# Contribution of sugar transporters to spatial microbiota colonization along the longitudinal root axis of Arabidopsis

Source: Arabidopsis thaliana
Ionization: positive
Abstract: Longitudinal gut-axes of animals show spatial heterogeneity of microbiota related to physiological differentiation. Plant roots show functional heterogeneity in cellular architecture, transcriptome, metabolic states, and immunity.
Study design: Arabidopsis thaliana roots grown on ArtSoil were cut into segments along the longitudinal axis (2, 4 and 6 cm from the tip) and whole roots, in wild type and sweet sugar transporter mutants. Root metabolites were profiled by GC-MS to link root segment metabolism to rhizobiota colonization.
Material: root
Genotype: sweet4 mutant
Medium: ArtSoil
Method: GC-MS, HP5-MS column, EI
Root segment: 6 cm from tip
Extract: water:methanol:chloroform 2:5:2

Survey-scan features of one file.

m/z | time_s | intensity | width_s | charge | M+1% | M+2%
205.0 | 412 | 3.8e3 | 2 | - | - | -
103.0 | 412 | 8.7e3 | 2 | - | - | -
204.1 | 412 | 5.6e3 | 1 | - | - | -
105.0 | 412 | 6.4e3 | 2 | - | - | -
71.1 | 412 | 4.9e3 | 2 | - | - | -
176.0 | 412 | 3.2e3 | 1 | - | - | -
104.0 | 412 | 2.8e3 | 2 | - | - | -
96.1 | 412 | 1.3e4 | 2 | - | - | -
68.0 | 412 | 6.1e3 | 2 | - | - | -
87.1 | 413 | 2.2e4 | 2 | - | - | -
82.1 | 413 | 1.7e4 | 2 | - | - | -
139.1 | 413 | 1.7e4 | 2 | - | - | -
126.0 | 413 | 1.5e4 | 2 | - | - | -
122.1 | 413 | 1.1e4 | 2 | - | - | -
124.1 | 413 | 1.1e4 | 2 | 1 | 14 | -
81.1 | 413 | 1.0e4 | 2 | - | - | -
67.0 | 413 | 9.7e3 | 2 | - | - | -
95.1 | 413 | 9.1e3 | 2 | - | - | -
138.1 | 413 | 8.8e3 | 2 | - | - | -
141.1 | 413 | 7.4e3 | 2 | - | - | -
94.1 | 413 | 7.0e3 | 1 | - | - | -
80.1 | 413 | 7.0e3 | 2 | - | - | -
123.1 | 413 | 6.9e3 | 2 | - | - | -
111.1 | 413 | 5.7e3 | 2 | - | - | -
93.0 | 413 | 4.9e3 | 2 | - | - | -
112.1 | 413 | 4.4e3 | 2 | - | - | -
108.0 | 413 | 4.3e3 | 2 | - | - | -
101.0 | 413 | 3.5e3 | 2 | - | - | -
140.1 | 413 | 3.4e3 | 2 | - | - | -
121.1 | 413 | 3.2e3 | 2 | - | - | -
109.0 | 413 | 2.7e3 | 2 | - | - | -
114.0 | 413 | 3.0e3 | 2 | - | - | -
325.1 | 415 | 1.8e4 | 1 | 1 | 29 | 21
207.0 | 415 | 1.1e4 | 2 | 1 | 19 | 18
265.0 | 415 | 7.0e3 | 2 | 1 | 23 | -
249.0 | 415 | 4.7e3 | 2 | 1 | 27 | -
193.0 | 415 | 3.9e3 | 2 | 1 | 19 | 14
191.0 | 415 | 3.5e3 | 2 | - | - | -
228.0 | 416 | 4.7e3 | 1 | - | - | -
129.0 | 416 | 2.6e3 | 2 | - | - | -
141.1 | 416 | 7.7e3 | 2 | - | - | -
80.0 | 416 | 7.5e3 | 2 | - | - | -
94.1 | 416 | 6.3e3 | 2 | - | - | -
93.0 | 416 | 4.4e3 | 2 | - | - | -
65.0 | 416 | 2.8e3 | 2 | - | - | -
87.1 | 417 | 1.8e4 | 2 | - | - | -
139.1 | 417 | 1.5e4 | 2 | - | - | -
82.1 | 417 | 1.4e4 | 2 | - | - | -
126.1 | 417 | 1.4e4 | 2 | - | - | -
96.1 | 417 | 1.3e4 | 2 | - | - | -
81.1 | 417 | 1.1e4 | 2 | - | - | -
124.1 | 417 | 1.0e4 | 2 | 1 | 14 | -
67.0 | 417 | 9.5e3 | 2 | - | - | -
95.1 | 417 | 8.4e3 | 2 | - | - | -
138.1 | 417 | 8.0e3 | 2 | - | - | -
122.1 | 417 | 7.6e3 | 2 | - | - | -
123.1 | 417 | 6.9e3 | 2 | - | - | -
111.1 | 417 | 4.5e3 | 2 | - | - | -
108.0 | 417 | 4.3e3 | 2 | - | - | -
112.1 | 417 | 4.2e3 | 2 | - | - | -
101.0 | 417 | 3.6e3 | 2 | - | - | -
121.1 | 417 | 3.3e3 | 2 | - | - | -
140.1 | 417 | 3.2e3 | 2 | - | - | -
115.0 | 418 | 4.9e3 | 2 | - | - | -
100.0 | 418 | 4.1e3 | 5 | - | - | -
251.1 | 419 | 1.1e4 | 2 | - | - | -
146.1 | 419 | 2.9e3 | 1 | - | - | -
113.0 | 419 | 8.1e3 | 2 | - | - | -
171.0 | 419 | 8.6e3 | 2 | 1 | 16 | -
109.0 | 419 | 5.7e3 | 2 | - | - | -
114.0 | 419 | 4.3e3 | 2 | - | - | -
142.1 | 420 | 1.9e4 | 2 | - | - | -
211.1 | 420 | 1.8e4 | 2 | - | - | -
68.1 | 420 | 9.0e3 | 2 | - | - | -
210.0 | 420 | 8.6e3 | 2 | - | - | -
143.0 | 420 | 5.8e3 | 3 | - | - | -
212.1 | 420 | 5.8e3 | 2 | 1 | 24 | 5
156.0 | 420 | 4.7e3 | 2 | - | - | -
220.0 | 420 | 3.8e3 | 2 | - | - | -
252.0 | 420 | 2.8e3 | 2 | - | - | -
120.0 | 420 | 2.7e3 | 2 | - | - | -
195.0 | 420 | 2.4e3 | 2 | - | - | -
99.0 | 420 | 2.7e3 | 3 | - | - | -
102.0 | 420 | 3.2e3 | 3 | - | - | -
190.0 | 420 | 4.9e3 | 1 | - | - | -
219.0 | 420 | 2.6e3 | 1 | - | - | -
145.1 | 421 | 5.4e3 | 1 | - | - | -
173.0 | 421 | 5.2e3 | 2 | 1 | 19 | 29
125.0 | 422 | 6.6e3 | 2 | - | - | -
169.0 | 422 | 5.0e3 | 1 | - | - | -
225.0 | 422 | 5.6e3 | 1 | - | - | -
95.0 | 422 | 2.4e3 | 2 | - | - | -
221.1 | 423 | 3.8e3 | 2 | 1 | 24 | 19
205.0 | 423 | 3.2e3 | 2 | - | - | -
151.0 | 424 | 3.1e3 | 2 | - | - | -
122.0 | 424 | 2.6e3 | 1 | - | - | -
150.0 | 425 | 8.2e3 | 2 | - | - | -
66.0 | 428 | 2.2e4 | 2 | - | - | -
118.0 | 428 | 1.4e4 | 2 | - | - | -
175.0 | 428 | 9.8e3 | 1 | - | - | -
144.0 | 428 | 8.9e3 | 2 | - | - | -
188.0 | 428 | 6.6e3 | 1 | - | - | -
85.0 | 428 | 5.2e3 | 4 | - | - | -
143.0 | 428 | 4.8e3 | 5 | - | - | -
189.0 | 428 | 3.4e3 | 2 | - | - | -
165.0 | 428 | 3.1e3 | 2 | - | - | -
115.0 | 428 | 1.8e4 | 1 | - | - | -
116.0 | 428 | 1.2e4 | 2 | - | - | -
61.0 | 428 | 1.1e4 | 2 | - | - | -
71.0 | 428 | 1.0e4 | 2 | - | - | -
158.0 | 428 | 6.9e3 | 2 | - | - | -
164.0 | 428 | 6.0e3 | 1 | - | - | -
176.0 | 428 | 5.4e3 | 1 | - | - | -
113.0 | 428 | 4.3e3 | 2 | - | - | -
151.0 | 428 | 3.5e3 | 2 | - | - | -
113.9 | 428 | 3.4e3 | 2 | - | - | -
129.0 | 428 | 2.5e3 | 2 | - | - | -
99.0 | 428 | 5.0e3 | 2 | - | - | -
177.0 | 429 | 7.2e3 | 1 | 1 | 19 | 18
219.1 | 429 | 5.6e3 | 1 | - | - | -
81.0 | 429 | 9.2e3 | 2 | - | - | -
111.0 | 430 | 7.0e3 | 1 | - | - | -
157.0 | 430 | 5.5e3 | 2 | - | - | -
142.1 | 430 | 2.1e4 | 2 | - | - | -
113.1 | 430 | 9.1e3 | 2 | - | - | -
98.0 | 430 | 4.1e3 | 2 | - | - | -
84.1 | 430 | 3.8e3 | 2 | - | - | -
112.0 | 430 | 3.7e3 | 2 | - | - | -
146.1 | 431 | 2.8e3 | 3 | - | - | -
71.1 | 432 | 1.6e4 | 1 | - | - | -
101.0 | 432 | 6.6e3 | 2 | - | - | -
116.0 | 432 | 4.0e3 | 2 | - | - | -
99.0 | 432 | 3.0e3 | 2 | - | - | -
129.0 | 433 | 4.4e3 | 1 | - | - | -
173.0 | 433 | 3.3e3 | 1 | - | - | -
111.0 | 433 | 4.0e3 | 2 | - | - | -
137.0 | 436 | 3.2e3 | 2 | - | - | -
170.0 | 436 | 4.5e3 | 2 | - | - | -
171.1 | 436 | 2.6e3 | 2 | - | - | -
188.1 | 436 | 8.0e3 | 1 | 1 | 14 | 6
146.1 | 436 | 7.3e3 | 2 | - | - | -
129.0 | 436 | 3.3e3 | 2 | - | - | -
152.0 | 437 | 9.4e3 | 2 | 1 | 18 | 10
167.0 | 437 | 3.0e3 | 2 | - | - | -
165.0 | 437 | 2.4e3 | 1 | - | - | -
355.1 | 437 | 7.1e3 | 2 | - | - | -
267.0 | 437 | 6.0e3 | 2 | - | - | -
356.0 | 437 | 3.3e3 | 1 | - | - | -
71.1 | 439 | 5.8e3 | 2 | - | - | -
85.0 | 439 | 4.8e3 | 2 | - | - | -
191.0 | 440 | 3.7e3 | 2 | - | - | -
115.0 | 442 | 3.1e3 | 2 | - | - | -
201.1 | 442 | 4.0e3 | 1 | 1 | 18 | -
187.1 | 443 | 1.8e4 | 2 | 1 | 16 | 7
117.0 | 443 | 1.2e4 | 2 | - | - | -
132.0 | 443 | 4.9e3 | 2 | - | - | -
129.0 | 443 | 3.1e3 | 3 | - | - | -
128.0 | 444 | 8.1e3 | 2 | - | - | -
266.9 | 445 | 5.0e3 | 1 | 1 | 29 | 17
355.0 | 445 | 4.4e3 | 2 | - | - | -
133.0 | 446 | 7.7e3 | 2 | - | - | -
216.1 | 446 | 1.5e4 | 2 | - | - | -
188.1 | 446 | 1.4e4 | 2 | 1 | 21 | 11
114.1 | 446 | 7.9e3 | 1 | - | - | -
217.1 | 446 | 3.9e3 | 2 | - | - | -
231.1 | 446 | 3.1e3 | 1 | 1 | 24 | 11
146.1 | 447 | 4.5e3 | 3 | - | - | -
102.0 | 447 | 2.9e3 | 2 | - | - | -
82.5 | 448 | 9.8e3 | 1 | - | - | -
150.0 | 448 | 5.3e3 | 2 | - | - | -
179.0 | 448 | 5.2e3 | 2 | - | - | -
105.0 | 448 | 4.9e3 | 2 | - | - | -
104.0 | 448 | 4.3e3 | 2 | - | - | -
101.0 | 448 | 2.9e3 | 3 | - | - | -
152.0 | 448 | 2.6e3 | 2 | - | - | -
106.1 | 448 | 1.9e4 | 1 | - | - | -
195.1 | 448 | 1.6e4 | 1 | 1 | 20 | 6
178.0 | 448 | 1.0e4 | 1 | - | - | -
117.0 | 448 | 7.6e3 | 2 | - | - | -
136.0 | 448 | 4.3e3 | 2 | - | - | -
89.0 | 450 | 5.3e3 | 2 | - | - | -
172.0 | 450 | 3.3e3 | 2 | - | - | -
189.0 | 451 | 5.2e3 | 2 | 1 | 22 | -
249.0 | 451 | 1.5e4 | 1 | 1 | 27 | -
191.0 | 451 | 6.5e3 | 2 | - | - | -
251.0 | 451 | 6.0e3 | 2 | 1 | 28 | 17
192.9 | 451 | 3.8e3 | 2 | 1 | 20 | -
205.0 | 451 | 3.5e3 | 1 | - | - | -
285.0 | 451 | 3.1e3 | 2 | 1 | 17 | -
170.1 | 451 | 3.9e3 | 2 | - | - | -
353.1 | 451 | 3.0e3 | 1 | - | - | -
146.1 | 451 | 7.6e3 | 2 | - | - | -
188.1 | 451 | 4.2e3 | 2 | - | - | -
187.1 | 451 | 4.5e3 | 1 | - | - | -
68.0 | 453 | 3.7e3 | 2 | - | - | -
97.0 | 453 | 4.0e3 | 2 | - | - | -
109.1 | 453 | 3.3e3 | 2 | - | - | -
82.0 | 453 | 2.4e3 | 2 | - | - | -
113.0 | 453 | 3.1e3 | 2 | - | - | -
121.0 | 453 | 2.7e3 | 2 | - | - | -
135.0 | 454 | 1.3e4 | 2 | - | - | -
98.0 | 454 | 8.4e3 | 1 | - | - | -
89.0 | 454 | 6.4e3 | 2 | - | - | -
119.0 | 454 | 4.1e3 | 2 | - | - | -
115.0 | 454 | 3.2e3 | 2 | - | - | -
137.0 | 454 | 3.2e3 | 2 | 1 | 11 | 17
225.0 | 454 | 2.7e3 | 1 | - | - | -
167.0 | 454 | 2.7e3 | 1 | - | - | -
133.0 | 454 | 2.3e4 | 1 | - | - | -
211.0 | 454 | 1.8e4 | 1 | 1 | 16 | 10
256.0 | 454 | 1.5e4 | 1 | 1 | 22 | 10
195.0 | 454 | 1.1e4 | 1 | 1 | 19 | 15
180.9 | 454 | 2.9e3 | 2 | 1 | 20 | 24
166.0 | 455 | 3.6e3 | 2 | - | - | -
151.0 | 456 | 3.5e3 | 2 | - | - | -
103.0 | 460 | 1.2e4 | 2 | - | - | -
86.0 | 460 | 7.6e3 | 2 | - | - | -
146.1 | 460 | 6.6e3 | 2 | - | - | -
191.1 | 460 | 6.1e3 | 2 | - | - | -
119.0 | 460 | 5.9e3 | 2 | - | - | -
104.0 | 460 | 5.4e3 | 2 | - | - | -
100.0 | 460 | 4.8e3 | 2 | - | - | -
101.0 | 460 | 4.0e3 | 2 | - | - | -
116.0 | 460 | 3.9e3 | 2 | - | - | -
171.0 | 460 | 2.4e3 | 2 | - | - | -
102.1 | 461 | 2.3e4 | 1 | - | - | -
176.1 | 461 | 1.3e4 | 1 | - | - | -
218.1 | 461 | 4.7e3 | 1 | - | - | -
177.1 | 461 | 3.2e3 | 2 | - | - | -
225.0 | 461 | 6.0e3 | 1 | 1 | 18 | -
253.0 | 461 | 1.5e4 | 1 | 1 | 18 | 10
227.0 | 461 | 5.3e3 | 1 | 1 | 16 | 8
237.0 | 461 | 4.7e3 | 1 | 1 | 17 | -
188.1 | 463 | 7.2e3 | 2 | 1 | 21 | 10
216.0 | 463 | 6.6e3 | 2 | - | - | -
172.0 | 463 | 3.6e3 | 2 | - | - | -
231.1 | 463 | 2.8e3 | 1 | 1 | 23 | 11
70.1 | 464 | 1.6e4 | 2 | - | - | -
84.1 | 464 | 1.0e4 | 2 | - | - | -
99.1 | 464 | 9.9e3 | 2 | - | - | -
170.2 | 464 | 9.6e3 | 2 | 1 | 16 | -
98.1 | 464 | 9.5e3 | 2 | - | - | -
113.1 | 464 | 8.4e3 | 1 | - | - | -
112.1 | 464 | 6.2e3 | 2 | - | - | -
141.1 | 464 | 3.6e3 | 2 | - | - | -
97.0 | 464 | 3.1e3 | 3 | - | - | -
83.1 | 464 | 4.0e3 | 2 | - | - | -
71.1 | 468 | 5.4e3 | 2 | - | - | -
85.1 | 468 | 4.7e3 | 2 | - | - | -
126.0 | 468 | 1.0e4 | 2 | - | - | -
112.1 | 468 | 9.5e3 | 2 | - | - | -
139.0 | 468 | 5.7e3 | 2 | - | - | -
181.0 | 469 | 7.3e3 | 2 | 1 | 14 | 15
169.0 | 469 | 2.8e3 | 1 | - | - | -
85.1 | 471 | 4.6e3 | 2 | - | - | -
113.1 | 473 | 2.7e3 | 2 | - | - | -
71.1 | 473 | 7.9e3 | 2 | - | - | -
98.1 | 473 | 2.7e3 | 2 | - | - | -
108.0 | 475 | 5.0e3 | 2 | - | - | -
88.0 | 475 | 3.7e3 | 2 | - | - | -
95.0 | 475 | 2.7e3 | 4 | - | - | -
109.0 | 475 | 2.6e3 | 2 | - | - | -
285.1 | 475 | 1.1e4 | 1 | 1 | 20 | 7
118.0 | 475 | 7.3e3 | 2 | - | - | -
91.0 | 475 | 6.8e3 | 2 | - | - | -
116.0 | 475 | 4.8e3 | 2 | - | - | -
143.0 | 475 | 4.1e3 | 2 | - | - | -
198.0 | 476 | 2.6e3 | 1 | - | - | -
61.0 | 476 | 2.5e3 | 2 | - | - | -
117.0 | 476 | 1.2e4 | 2 | - | - | -
83.1 | 476 | 4.4e3 | 1 | - | - | -
215.1 | 476 | 9.2e3 | 1 | 1 | 22 | -
132.0 | 476 | 7.4e3 | 2 | - | - | -
369.1 | 478 | 1.5e4 | 1 | 1 | 41 | 26
265.0 | 478 | 4.7e3 | 1 | 1 | 27 | -
249.0 | 478 | 3.3e3 | 1 | 1 | 22 | -
207.0 | 478 | 7.5e3 | 2 | 1 | 22 | 14
156.0 | 479 | 9.3e3 | 2 | 1 | 21 | 7
71.1 | 479 | 7.4e3 | 2 | - | - | -
85.1 | 479 | 5.8e3 | 2 | - | - | -
70.0 | 479 | 4.6e3 | 3 | - | - | -
129.0 | 480 | 3.7e3 | 2 | - | - | -
86.0 | 480 | 3.2e3 | 3 | - | - | -
100.0 | 480 | 1.3e4 | 2 | - | - | -
128.0 | 480 | 4.7e3 | 2 | - | - | -
246.1 | 480 | 4.4e3 | 1 | 1 | 27 | 9
101.0 | 480 | 2.9e3 | 2 | - | - | -
169.0 | 482 | 1.3e4 | 1 | - | - | -
193.1 | 482 | 4.5e3 | 2 | - | - | -
170.0 | 482 | 3.2e3 | 2 | - | - | -
87.0 | 482 | 3.9e3 | 2 | - | - | -
169.0 | 485 | 1.2e4 | 2 | 1 | 17 | -
227.1 | 485 | 5.8e3 | 2 | 1 | 23 | 9
217.0 | 485 | 3.8e3 | 1 | - | - | -
211.0 | 486 | 3.5e3 | 2 | - | - | -
180.0 | 489 | 4.4e3 | 1 | - | - | -
379.1 | 489 | 2.7e3 | 1 | 1 | 28 | -
207.0 | 490 | 2.0e4 | 2 | 1 | 23 | 15
265.0 | 490 | 1.6e4 | 1 | 1 | 25 | 26
249.0 | 490 | 9.4e3 | 2 | 1 | 29 | -
251.0 | 490 | 3.9e3 | 1 | 1 | 20 | 21
192.9 | 490 | 2.7e3 | 2 | - | - | -
205.0 | 490 | 2.7e3 | 2 | - | - | -
146.1 | 491 | 2.0e4 | 2 | - | - | -
66.0 | 491 | 2.0e4 | 2 | - | - | -
74.1 | 491 | 1.6e4 | 3 | - | - | -
100.0 | 491 | 1.2e4 | 2 | - | - | -
87.0 | 491 | 1.2e4 | 2 | - | - | -
132.0 | 491 | 8.6e3 | 2 | - | - | -
133.0 | 491 | 8.0e3 | 3 | - | - | -
186.1 | 491 | 7.4e3 | 2 | 1 | 22 | -
204.1 | 491 | 6.4e3 | 2 | - | - | -
115.0 | 491 | 4.5e3 | 2 | - | - | -
157.0 | 491 | 4.3e3 | 2 | - | - | -
66.9 | 491 | 2.9e3 | 4 | - | - | -
64.0 | 491 | 4.8e3 | 2 | - | - | -
114.0 | 491 | 4.2e3 | 2 | - | - | -
101.0 | 491 | 3.6e3 | 2 | - | - | -
116.0 | 491 | 2.5e3 | 2 | - | - | -
113.0 | 491 | 2.4e3 | 2 | - | - | -
155.0 | 491 | 3.6e3 | 2 | - | - | -
174.1 | 491 | 1.0e4 | 1 | - | - | -
86.0 | 491 | 3.6e3 | 3 | - | - | -
85.1 | 494 | 4.9e3 | 3 | - | - | -
144.0 | 495 | 3.0e3 | 2 | - | - | -
248.1 | 495 | 4.5e3 | 2 | 1 | 21 | 10
90.0 | 496 | 3.4e3 | 2 | - | - | -
116.1 | 496 | 2.3e4 | 1 | - | - | -
101.0 | 496 | 9.7e3 | 1 | - | - | -
61.0 | 496 | 3.5e3 | 2 | - | - | -
152.0 | 496 | 3.0e3 | 2 | - | - | -
104.0 | 496 | 2.5e3 | 2 | - | - | -
103.0 | 497 | 1.3e4 | 2 | - | - | -
191.0 | 497 | 4.8e3 | 2 | 1 | 21 | -
88.0 | 497 | 4.8e3 | 1 | - | - | -
145.0 | 497 | 3.7e3 | 1 | - | - | -
205.1 | 497 | 2.8e3 | 1 | 1 | 19 | -
100.0 | 497 | 7.4e3 | 4 | - | - | -
89.0 | 497 | 4.7e3 | 2 | - | - | -
115.0 | 497 | 3.8e3 | 2 | - | - | -
95.0 | 497 | 2.6e3 | 2 | - | - | -
96.0 | 497 | 2.4e3 | 2 | - | - | -
235.1 | 497 | 2.4e3 | 1 | - | - | -
85.1 | 498 | 4.9e3 | 2 | - | - | -
181.0 | 499 | 4.4e3 | 2 | - | - | -
194.0 | 499 | 8.1e3 | 1 | 1 | 22 | 6
228.0 | 499 | 2.8e3 | 1 | - | - | -
89.5 | 499 | 2.5e3 | 1 | - | - | -
110.0 | 500 | 1.7e4 | 2 | 1 | 8 | -
241.0 | 500 | 3.8e3 | 1 | - | - | -
227.0 | 500 | 2.7e3 | 1 | - | - | -
336.0 | 500 | 7.5e3 | 2 | 1 | 19 | 8
71.1 | 501 | 8.3e3 | 2 | - | - | -
113.1 | 501 | 2.4e3 | 2 | - | - | -
217.0 | 502 | 5.0e3 | 1 | 1 | 24 | 11
91.0 | 505 | 1.2e4 | 2 | - | - | -
65.1 | 505 | 8.2e3 | 2 | - | - | -
115.0 | 505 | 8.1e3 | 2 | - | - | -
80.0 | 505 | 8.1e3 | 2 | - | - | -
119.0 | 505 | 6.5e3 | 2 | 1 | 17 | -
105.0 | 505 | 6.3e3 | 2 | - | - | -
128.0 | 505 | 4.8e3 | 2 | - | - | -
64.0 | 505 | 4.7e3 | 2 | - | - | -
159.0 | 505 | 4.1e3 | 3 | - | - | -
113.1 | 506 | 3.8e3 | 2 | - | - | -
116.0 | 507 | 2.3e4 | 2 | - | - | -
100.0 | 507 | 5.6e3 | 2 | - | - | -
146.1 | 507 | 5.0e3 | 2 | - | - | -
144.0 | 507 | 4.4e3 | 2 | - | - | -
219.1 | 507 | 2.9e3 | 1 | 1 | 22 | -
80.5 | 507 | 2.5e3 | 1 | - | - | -
70.1 | 507 | 4.5e3 | 5 | - | - | -
234.0 | 507 | 2.4e3 | 2 | 1 | 21 | -
71.1 | 507 | 1.0e4 | 2 | - | - | -
84.0 | 507 | 3.6e3 | 2 | - | - | -
85.1 | 507 | 1.2e4 | 2 | - | - | -
99.1 | 507 | 4.1e3 | 2 | - | - | -
141.1 | 507 | 3.1e3 | 2 | - | - | -
117.0 | 508 | 2.3e4 | 2 | - | - | -
129.0 | 508 | 7.6e3 | 2 | - | - | -
145.0 | 508 | 4.5e3 | 1 | - | - | -
228.1 | 509 | 8.9e3 | 1 | 1 | 17 | 14
98.0 | 509 | 4.1e3 | 2 | - | - | -
125.1 | 509 | 2.7e3 | 2 | - | - | -
211.1 | 510 | 3.2e3 | 2 | 1 | 18 | -
171.1 | 510 | 4.7e3 | 2 | 1 | 17 | -
186.0 | 511 | 7.0e3 | 2 | 1 | 17 | -
82.1 | 511 | 2.4e3 | 2 | - | - | -
103.0 | 511 | 6.9e3 | 2 | - | - | -
114.1 | 514 | 1.2e4 | 2 | - | - | -
115.0 | 514 | 5.1e3 | 2 | - | - | -
119.0 | 514 | 3.4e3 | 2 | - | - | -
131.0 | 514 | 2.1e4 | 2 | - | - | -
172.1 | 514 | 1.0e4 | 2 | - | - | -
117.0 | 514 | 9.3e3 | 2 | - | - | -
188.1 | 514 | 7.2e3 | 1 | - | - | -
116.0 | 514 | 5.2e3 | 1 | - | - | -
158.0 | 514 | 3.9e3 | 2 | - | - | -
144.0 | 514 | 3.2e3 | 2 | - | - | -
189.0 | 514 | 2.7e3 | 2 | - | - | -
